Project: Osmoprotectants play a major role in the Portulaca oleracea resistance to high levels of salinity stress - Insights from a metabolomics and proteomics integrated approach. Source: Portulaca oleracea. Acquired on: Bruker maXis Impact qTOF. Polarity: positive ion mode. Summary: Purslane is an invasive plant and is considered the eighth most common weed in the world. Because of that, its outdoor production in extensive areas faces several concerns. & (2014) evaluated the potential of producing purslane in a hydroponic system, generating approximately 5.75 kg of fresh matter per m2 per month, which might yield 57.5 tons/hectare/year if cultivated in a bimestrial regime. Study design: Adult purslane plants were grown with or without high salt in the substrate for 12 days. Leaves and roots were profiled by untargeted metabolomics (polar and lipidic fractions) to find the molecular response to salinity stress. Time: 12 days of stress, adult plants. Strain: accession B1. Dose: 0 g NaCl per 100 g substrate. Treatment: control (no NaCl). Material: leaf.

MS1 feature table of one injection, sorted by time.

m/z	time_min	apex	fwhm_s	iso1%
826.781	17.60	8.8e2	15	-
654.335	17.61	1.2e3	3	-
925.666	17.61	9.1e2	22	-
781.062	17.61	8.2e2	4	-
868.125	17.61	9.0e2	3	-
836.278	17.62	1.0e3	4	-
723.020	17.62	8.9e2	6	-
565.594	17.63	1.2e3	11	-
960.898	17.63	1.0e3	18	-
311.296	17.63	1.0e3	3	-
839.103	17.63	8.2e2	10	-
750.717	17.64	1.1e3	10	-
670.653	17.64	9.4e2	20	-
853.800	17.65	1.1e3	11	-
1044.826	17.65	1.1e3	9	-
889.809	17.65	8.9e2	11	-
361.029	17.65	8.3e2	13	-
874.725	17.66	9.6e2	11	-
306.895	17.66	1.5e3	35	-
324.154	17.68	1.3e3	56	-
1043.823	17.68	1.3e3	12	-
458.262	17.68	1.1e3	3	-
838.602	17.68	9.6e2	29	-
808.741	17.68	8.3e2	4	-
325.203	17.69	1.2e3	10	-
896.644	17.69	1.2e3	12	-
509.850	17.69	8.6e2	19	-
1012.731	17.70	9.8e2	15	73
867.623	17.70	8.0e2	25	-
739.875	17.70	8.0e2	15	-
883.766	17.71	1.4e3	12	-
308.194	17.71	8.9e2	11	-
1071.272	17.71	8.8e2	17	-
393.298	17.71	1.2e3	67	-
1027.848	17.71	9.9e2	11	-
523.866	17.72	9.2e2	14	-
345.134	17.73	2.0e3	40	-
855.626	17.73	1.2e3	6	-
954.690	17.73	1.1e3	6	-
900.742	17.75	1.3e3	20	-
